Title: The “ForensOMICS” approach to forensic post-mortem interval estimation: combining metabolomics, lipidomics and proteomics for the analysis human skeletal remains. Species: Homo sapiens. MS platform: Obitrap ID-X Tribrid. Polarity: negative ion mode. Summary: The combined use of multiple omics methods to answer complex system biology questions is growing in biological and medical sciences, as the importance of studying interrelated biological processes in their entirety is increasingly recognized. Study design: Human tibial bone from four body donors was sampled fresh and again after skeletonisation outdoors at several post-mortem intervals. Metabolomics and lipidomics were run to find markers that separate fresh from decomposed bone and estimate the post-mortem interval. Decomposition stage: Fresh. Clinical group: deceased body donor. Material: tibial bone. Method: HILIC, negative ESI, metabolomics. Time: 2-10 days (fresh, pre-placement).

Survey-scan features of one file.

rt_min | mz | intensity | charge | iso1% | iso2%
7.30 | 755.350 | 4.0e4 | 1 | 64 | -
7.30 | 1024.771 | 3.5e4 | - | - | -
7.30 | 412.121 | 6.1e4 | - | - | -
7.30 | 777.587 | 3.9e4 | - | - | -
7.31 | 552.497 | 6.0e4 | 1 | 47 | -
7.31 | 758.574 | 4.2e4 | - | - | -
7.31 | 875.616 | 3.9e4 | - | - | -
7.32 | 439.281 | 7.6e4 | - | - | -
7.32 | 695.541 | 7.4e4 | 1 | 47 | -
7.33 | 648.368 | 1.2e5 | - | - | -
7.33 | 834.651 | 9.6e4 | - | - | -
7.33 | 831.582 | 3.5e4 | - | - | -
7.34 | 809.611 | 6.1e4 | 1 | 50 | -
7.35 | 919.686 | 1.1e5 | 1 | 56 | -
7.35 | 788.578 | 7.7e4 | 1 | 67 | -
7.35 | 959.675 | 3.1e4 | - | - | -
7.35 | 787.531 | 3.0e4 | - | - | -
7.36 | 1004.701 | 8.3e4 | - | - | -
7.36 | 681.528 | 6.9e4 | 1 | 55 | -
7.36 | 584.479 | 6.6e4 | - | - | -
7.36 | 799.606 | 2.9e4 | - | - | -
7.37 | 934.644 | 1.4e5 | - | - | -
7.37 | 1049.782 | 1.1e5 | - | - | -
7.37 | 814.593 | 6.8e4 | 1 | 43 | -
7.37 | 1023.767 | 5.6e4 | - | - | -
7.37 | 611.498 | 4.3e4 | - | - | -
7.37 | 1124.686 | 3.8e4 | - | - | -
7.37 | 747.426 | 3.7e4 | - | - | -
7.37 | 797.397 | 3.5e4 | - | - | -
7.37 | 1101.687 | 3.4e4 | 1 | 70 | -
7.37 | 878.552 | 3.3e4 | - | - | -
7.37 | 1123.683 | 3.3e4 | - | - | -
7.37 | 887.660 | 3.3e4 | - | - | -
7.38 | 1055.697 | 1.0e5 | 1 | 73 | 51
7.38 | 865.585 | 7.8e4 | 1 | 65 | -
7.38 | 914.530 | 6.9e4 | 1 | 61 | -
7.38 | 777.547 | 4.4e4 | - | - | -
7.38 | 951.700 | 3.1e4 | - | - | -
7.38 | 563.429 | 3.1e4 | - | - | -
7.38 | 673.391 | 3.1e4 | - | - | -
7.39 | 755.564 | 6.4e4 | 1 | 50 | -
7.39 | 982.517 | 4.3e4 | - | - | -
7.40 | 887.619 | 1.1e5 | 1 | 68 | -
7.40 | 595.511 | 5.6e4 | - | - | -
7.40 | 907.645 | 3.1e4 | - | - | -
7.41 | 1050.786 | 7.9e4 | - | - | -
7.41 | 697.407 | 5.7e4 | - | - | -
7.41 | 709.361 | 3.9e4 | - | - | -
7.41 | 768.528 | 3.5e4 | - | - | -
7.41 | 960.677 | 3.2e4 | - | - | -
7.42 | 519.388 | 7.6e4 | - | - | -
7.42 | 488.321 | 4.6e4 | - | - | -
7.42 | 422.111 | 3.2e4 | - | - | -
7.42 | 698.511 | 3.1e4 | - | - | -
7.42 | 831.560 | 3.1e4 | - | - | -
7.42 | 1027.758 | 3.0e4 | - | - | -
7.42 | 811.606 | 2.9e4 | - | - | -
7.43 | 583.213 | 3.3e4 | - | - | -
7.44 | 716.572 | 9.1e4 | 1 | 25 | -
7.44 | 913.574 | 6.8e4 | - | - | -
7.44 | 913.634 | 5.4e4 | 1 | 49 | -
7.44 | 969.526 | 5.1e4 | 1 | 42 | 40
7.45 | 833.553 | 1.5e5 | 1 | 40 | 32
7.45 | 689.391 | 9.3e4 | - | - | -
7.45 | 1047.542 | 9.0e4 | - | - | -
7.45 | 793.583 | 6.4e4 | - | - | -
7.45 | 792.584 | 5.1e4 | - | - | -
7.45 | 837.642 | 5.0e4 | 1 | 51 | -
7.45 | 917.524 | 3.3e4 | - | - | -
7.45 | 957.560 | 3.1e4 | - | - | -
7.45 | 818.619 | 3.1e4 | - | - | -
7.45 | 973.538 | 1.2e5 | 1 | 54 | 17
7.45 | 901.539 | 7.7e4 | 1 | 55 | 41
7.45 | 1041.524 | 7.5e4 | 1 | 69 | -
7.45 | 889.573 | 7.0e4 | 1 | 50 | 32
7.45 | 1008.533 | 4.2e4 | 1 | 47 | -
7.45 | 860.569 | 3.8e4 | - | - | -
7.45 | 958.564 | 3.0e4 | - | - | -
7.46 | 827.558 | 1.0e5 | 1 | 50 | -
7.46 | 940.546 | 9.3e4 | 1 | 46 | -
7.46 | 782.583 | 8.2e4 | - | - | -
7.46 | 794.545 | 6.0e4 | 1 | 59 | -
7.46 | 1109.512 | 4.8e4 | 1 | 51 | -
7.46 | 1115.529 | 4.4e4 | 1 | 54 | -
7.46 | 1011.762 | 3.8e4 | - | - | -
7.47 | 934.528 | 4.1e4 | - | - | -
7.47 | 1048.545 | 3.8e4 | - | - | -
7.47 | 1177.500 | 3.0e4 | 1 | 52 | -
7.48 | 451.309 | 1.5e5 | - | - | -
7.48 | 854.588 | 1.3e5 | 1 | 61 | 23
7.48 | 951.694 | 7.1e4 | 1 | 68 | -
7.49 | 863.657 | 5.7e4 | 1 | 71 | -
7.49 | 781.544 | 4.8e4 | - | - | -
7.49 | 491.315 | 4.6e4 | - | - | -
7.49 | 721.410 | 4.2e4 | - | - | -
7.49 | 782.546 | 4.2e4 | - | - | -
7.49 | 1044.699 | 3.0e4 | - | - | -
7.49 | 625.259 | 3.0e4 | - | - | -
7.50 | 681.528 | 9.0e4 | 1 | 56 | -
7.50 | 1034.792 | 3.1e4 | - | - | -
7.50 | 975.745 | 3.0e4 | - | - | -
7.51 | 473.398 | 1.5e5 | 1 | 34 | -
7.51 | 377.242 | 3.4e4 | - | - | -
7.52 | 509.374 | 7.3e4 | 1 | 49 | 29
7.52 | 913.677 | 4.6e4 | - | - | -
7.52 | 917.707 | 4.4e4 | 1 | 90 | -
7.52 | 968.740 | 4.1e4 | - | - | -
7.52 | 871.661 | 3.5e4 | 1 | 62 | -
7.52 | 799.606 | 3.3e4 | - | - | -
7.52 | 762.454 | 3.2e4 | - | - | -
7.52 | 700.444 | 3.0e4 | - | - | -
7.53 | 917.666 | 4.0e4 | 1 | 56 | -
7.54 | 777.546 | 5.6e4 | - | - | -
7.55 | 1039.701 | 3.7e4 | - | - | -
7.55 | 940.695 | 3.3e4 | - | - | -
7.56 | 869.596 | 1.3e5 | 1 | 51 | 24
7.56 | 835.590 | 9.3e4 | 1 | 74 | -
7.56 | 895.612 | 7.9e4 | 1 | 56 | -
7.56 | 755.564 | 7.6e4 | 1 | 40 | -
7.56 | 463.325 | 5.3e4 | - | - | -
7.56 | 929.704 | 3.7e4 | 1 | 82 | -
7.57 | 726.384 | 1.1e5 | 1 | 58 | -
7.57 | 753.546 | 1.0e5 | 1 | 51 | -
7.57 | 517.297 | 9.8e4 | 1 | 33 | -
7.57 | 684.337 | 6.9e4 | 1 | 43 | -
7.57 | 775.530 | 6.7e4 | 1 | 38 | -
7.57 | 977.714 | 6.4e4 | 1 | 71 | -
7.57 | 570.508 | 5.7e4 | 1 | 39 | -
7.57 | 844.413 | 5.3e4 | - | - | -
7.57 | 943.722 | 5.1e4 | - | - | -
7.57 | 605.334 | 5.0e4 | - | - | -
7.57 | 739.534 | 4.6e4 | - | - | -
7.57 | 919.598 | 4.5e4 | - | - | -
7.57 | 1033.789 | 4.3e4 | - | - | -
7.57 | 797.397 | 4.1e4 | - | - | -
7.57 | 937.582 | 3.7e4 | - | - | -
7.57 | 637.321 | 3.6e4 | - | - | -
7.57 | 774.375 | 3.5e4 | - | - | -
7.57 | 809.608 | 3.4e4 | - | - | -
7.57 | 359.260 | 3.3e4 | - | - | -
7.57 | 441.278 | 3.2e4 | - | - | -
7.57 | 799.426 | 3.1e4 | - | - | -
7.57 | 601.376 | 3.1e4 | - | - | -
7.58 | 795.632 | 5.8e4 | 1 | 67 | -
7.58 | 941.706 | 3.6e4 | - | - | -
7.58 | 950.695 | 3.3e4 | - | - | -
7.58 | 790.402 | 3.1e4 | - | - | -
7.59 | 975.708 | 4.7e4 | - | - | -
7.59 | 713.413 | 3.5e4 | - | - | -
7.60 | 1091.237 | 9.6e4 | 1 | 75 | 63
7.60 | 1089.239 | 7.6e4 | - | - | -
7.60 | 1118.255 | 6.7e4 | 1 | 53 | 35
7.60 | 1116.256 | 5.0e4 | 1 | 110 | -
7.60 | 793.540 | 4.3e4 | - | - | -
7.60 | 484.328 | 4.1e4 | - | - | -
7.60 | 611.380 | 3.3e4 | - | - | -
7.60 | 960.674 | 3.2e4 | - | - | -
7.61 | 1090.239 | 8.4e4 | - | - | -
7.61 | 776.956 | 6.0e4 | 2 | 88 | -
7.61 | 716.521 | 5.9e4 | - | - | -
7.61 | 841.573 | 4.4e4 | - | - | -
7.61 | 871.548 | 4.2e4 | - | - | -
7.61 | 681.501 | 4.1e4 | - | - | -
7.61 | 771.550 | 3.7e4 | - | - | -
7.61 | 640.837 | 3.3e4 | - | - | -
7.62 | 803.562 | 1.4e5 | - | - | -
7.62 | 801.546 | 7.1e4 | 1 | 51 | -
7.62 | 809.572 | 6.2e4 | 1 | 48 | -
7.62 | 927.667 | 5.0e4 | - | - | -
7.62 | 819.595 | 4.8e4 | 1 | 57 | -
7.62 | 798.423 | 4.2e4 | - | - | -
7.62 | 384.872 | 3.2e4 | - | - | -
7.62 | 916.655 | 3.1e4 | - | - | -
7.62 | 862.607 | 2.9e4 | - | - | -
7.63 | 807.558 | 8.5e4 | 1 | 55 | -
7.63 | 921.627 | 7.8e4 | 1 | 65 | 26
7.63 | 820.558 | 4.8e4 | - | - | -
7.63 | 430.926 | 4.7e4 | - | - | -
7.63 | 1014.727 | 3.3e4 | - | - | -
7.63 | 944.727 | 3.2e4 | - | - | -
7.63 | 869.533 | 3.1e4 | - | - | -
7.64 | 720.408 | 7.4e4 | - | - | -
7.64 | 766.536 | 5.5e4 | - | - | -
7.64 | 1093.863 | 4.7e4 | - | - | -
7.64 | 491.399 | 4.5e4 | - | - | -
7.64 | 751.407 | 4.1e4 | 1 | 64 | -
7.64 | 965.552 | 3.3e4 | - | - | -
7.64 | 960.543 | 3.3e4 | - | - | -
7.64 | 845.414 | 3.3e4 | - | - | -
7.64 | 1181.932 | 3.0e4 | 1 | 82 | -
7.64 | 651.368 | 2.9e4 | - | - | -
7.65 | 897.565 | 6.0e4 | - | - | -
7.65 | 915.651 | 5.6e4 | - | - | -
7.65 | 1042.779 | 3.8e4 | - | - | -
7.65 | 653.478 | 3.6e4 | - | - | -
7.65 | 840.469 | 3.4e4 | - | - | -
7.65 | 608.319 | 3.2e4 | - | - | -
7.65 | 710.362 | 3.2e4 | - | - | -
7.66 | 898.574 | 1.6e5 | 1 | 45 | -
7.66 | 773.376 | 5.9e4 | - | - | -
